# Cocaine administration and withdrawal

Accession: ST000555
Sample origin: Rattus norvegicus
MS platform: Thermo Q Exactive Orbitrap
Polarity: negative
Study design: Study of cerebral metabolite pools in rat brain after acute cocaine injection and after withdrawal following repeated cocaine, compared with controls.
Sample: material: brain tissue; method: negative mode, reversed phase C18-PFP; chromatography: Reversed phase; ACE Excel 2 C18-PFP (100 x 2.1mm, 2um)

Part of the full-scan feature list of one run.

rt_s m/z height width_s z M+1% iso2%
41 548.8 1.9e4 5 - - -
41 417.1 1.8e4 3 - - -
41 598.0 1.7e4 3 - - -
41 742.5 1.5e4 3 - - -
41 736.9 3.8e4 1 - - -
41 568.8 3.4e4 2 - - -
41 578.8 2.9e4 4 - - -
41 273.0 2.9e4 5 - - -
41 521.1 2.2e4 1 - - -
41 746.0 1.5e4 5 - - -
41 964.0 1.3e4 3 - - -
41 746.7 9.8e3 3 - - -
41 796.2 8.7e3 4 - - -
42 888.9 3.6e4 3 - - -
42 562.9 3.0e4 4 - - -
42 882.9 2.8e4 7 - - -
42 530.8 2.7e4 3 - - -
42 205.0 2.3e4 6 - - -
42 552.9 2.3e4 1 - - -
42 920.6 2.2e4 3 - - -
42 843.9 2.2e4 3 - - -
42 752.6 1.8e4 3 - - -
42 699.8 1.6e4 2 - - -
42 533.7 1.5e4 3 - - -
42 194.1 1.2e4 3 - - -
42 676.4 3.4e4 2 - - -
42 882.2 2.8e4 2 - - -
42 876.7 1.3e4 3 - - -
42 693.1 1.1e4 2 - - -
42 643.4 8.1e3 2 - - -
43 670.4 3.9e4 2 - - -
43 774.1 3.3e4 3 - - -
43 947.7 2.8e4 3 - - -
43 708.8 2.4e4 3 - - -
43 281.1 1.9e4 3 - - -
43 523.1 1.7e4 3 - - -
43 722.1 1.1e4 1 1 50 -
43 686.0 9.3e3 1 1 26 -
43 974.0 8.2e3 2 - - -
43 352.5 8.2e3 3 - - -
43 786.1 3.7e4 3 1 45 -
43 955.0 3.3e4 2 - - -
43 598.9 3.1e4 3 1 27 -
43 772.8 2.8e4 3 - - -
43 986.1 1.5e4 3 - - -
43 875.9 1.3e4 4 - - -
43 702.1 1.2e4 3 - - -
43 529.2 8.4e3 3 - - -
43 586.1 6.7e3 3 - - -
43 800.1 5.9e3 2 - - -
43 219.2 5.9e3 3 - - -
43 696.1 5.8e3 4 - - -
43 957.0 5.8e3 2 - - -
43 432.3 5.8e3 4 - - -
43 707.1 5.7e3 3 - - -
43 538.3 5.5e3 4 - - -
43 309.1 2.4e4 2 - - -
43 443.9 2.3e4 3 - - -
43 870.0 2.0e4 2 1 30 -
43 941.0 1.9e4 3 1 64 -
43 787.0 1.5e4 3 - - -
43 206.1 1.3e4 3 - - -
43 976.2 1.1e4 3 1 64 -
43 890.1 9.2e3 2 - - -
43 431.0 8.2e3 3 - - -
43 947.0 6.5e3 3 - - -
43 632.1 6.3e3 2 - - -
43 238.1 6.1e3 3 - - -
43 962.1 5.7e3 3 - - -
43 99.0 5.7e3 3 - - -
43 152.2 5.5e3 2 - - -
44 617.9 1.9e4 2 - - -
44 960.1 1.4e4 2 - - -
44 948.1 1.3e4 3 - - -
44 319.8 1.1e4 3 - - -
44 525.2 6.6e3 2 - - -
44 845.0 3.1e4 2 1 41 -
44 188.1 8.1e3 3 - - -
44 704.1 5.8e3 3 - - -
45 606.1 3.2e4 4 - - -
45 362.1 1.9e4 2 - - -
45 225.1 3.6e4 3 - - -
45 233.2 1.6e4 3 1 16 -
45 159.1 1.3e4 3 - - -
45 605.3 1.1e4 3 - - -
45 264.1 5.6e3 7 - - -
46 316.2 3.4e4 3 1 18 -
46 365.1 3.1e4 4 - - -
46 144.1 1.8e4 3 - - -
46 527.0 8.4e3 3 - - -
46 419.7 7.4e3 1 - - -
46 530.1 6.9e3 3 - - -
46 413.1 6.2e3 1 - - -
46 242.2 5.7e3 2 - - -
47 648.0 1.2e4 2 1 62 -
47 479.0 9.8e3 3 1 19 -
47 228.0 8.8e3 5 - - -
47 610.0 6.4e3 2 - - -
47 278.1 1.3e4 3 - - -
47 528.0 1.3e4 2 - - -
47 160.1 1.2e4 3 - - -
47 705.9 1.2e4 4 - - -
47 407.3 1.1e4 2 - - -
47 414.0 1.1e4 2 - - -
47 274.2 1.0e4 3 - - -
47 313.1 8.7e3 3 1 28 -
47 251.2 8.6e3 3 - - -
47 372.1 7.8e3 3 - - -
47 529.1 7.7e3 2 - - -
47 421.0 7.0e3 3 - - -
47 196.1 6.9e3 3 - - -
47 518.0 6.3e3 1 - - -
47 771.1 3.7e4 2 1 18 -
47 426.4 1.9e4 3 - - -
47 351.1 1.7e4 2 - - -
47 239.2 1.6e4 3 1 19 -
47 305.1 1.1e4 2 - - -
47 441.1 1.0e4 2 - - -
47 605.1 9.2e3 3 - - -
48 756.8 3.6e4 2 1 20 9
48 658.1 3.5e4 6 1 24 -
48 443.0 1.1e4 5 - - -
48 691.1 8.3e3 2 - - -
48 267.1 7.5e3 3 1 21 -
48 216.2 6.8e3 3 - - -
48 383.2 3.8e4 2 1 16 20
48 425.1 2.9e4 2 - - -
48 256.2 2.9e4 2 1 18 12
48 601.2 2.9e4 3 1 15 12
48 335.1 2.7e4 3 1 23 -
48 839.2 2.0e4 2 - - -
48 485.1 2.0e4 2 - - -
48 171.1 1.0e4 16 - - -
48 714.2 7.4e3 2 - - -
48 564.2 7.0e3 2 - - -
48 869.2 6.6e3 5 - - -
49 892.9 1.9e4 2 1 35 -
49 181.0 1.0e4 2 - - -
49 564.9 1.0e4 2 - - -
49 845.0 9.8e3 3 - - -
49 85.1 7.1e3 2 - - -
49 86.0 6.7e3 3 - - -
49 755.9 5.6e3 3 - - -
49 760.2 5.6e3 3 - - -
49 405.2 5.6e3 3 - - -
49 321.2 1.0e4 2 - - -
49 201.1 9.0e3 2 - - -
49 700.1 8.8e3 2 1 60 -
50 194.1 1.1e4 4 - - -
50 292.2 1.7e4 2 - - -
50 325.2 9.9e3 3 - - -
50 327.2 7.3e3 2 - - -
50 334.3 7.3e3 3 - - -
50 422.3 6.2e3 2 - - -
50 288.2 5.4e3 3 - - -
51 266.1 1.5e4 2 - - -
51 236.1 1.3e4 2 - - -
51 647.1 1.2e4 2 - - -
51 215.1 1.1e4 2 - - -
51 206.1 1.0e4 2 - - -
51 970.2 1.5e4 2 1 43 -
51 768.1 7.6e3 2 - - -
51 763.3 2.4e4 3 1 32 -
51 359.1 2.2e4 2 1 21 -
51 781.9 1.2e4 2 1 27 -
51 276.1 7.5e3 3 - - -
51 710.2 5.9e3 3 - - -
52 710.9 2.0e4 2 1 33 -
52 604.9 1.7e4 2 1 36 -
52 587.1 9.3e3 2 - - -
52 332.1 6.5e3 3 - - -
52 235.0 3.5e4 2 - - -
52 387.0 2.3e4 2 1 8 -
52 455.9 1.6e4 3 1 21 6
52 262.1 8.8e3 2 - - -
52 245.2 7.2e3 3 - - -
53 838.2 1.3e4 4 - - -
53 303.0 1.1e4 2 - - -
53 248.1 7.2e3 2 - - -
53 414.0 7.2e3 2 - - -
53 567.1 6.3e3 3 - - -
53 217.1 5.5e3 2 - - -
53 172.1 3.3e4 2 - - -
53 798.0 1.1e4 2 1 37 19
54 318.1 1.0e4 2 1 23 13
54 237.2 5.9e3 3 - - -
54 321.1 5.7e3 2 - - -
54 461.1 1.2e4 3 1 24 -
54 831.1 9.0e3 2 1 37 14
55 710.9 1.6e4 3 - - -
55 222.1 9.0e3 3 - - -
55 199.2 5.7e3 15 - - -
56 346.2 8.4e3 2 - - -
56 612.2 8.4e3 2 1 31 16
56 587.1 8.0e3 3 - - -
56 647.1 8.0e3 2 - - -
56 545.2 7.7e3 2 1 33 11
56 606.1 6.8e3 2 - - -
56 190.1 1.6e4 2 - - -
56 265.2 1.1e4 3 - - -
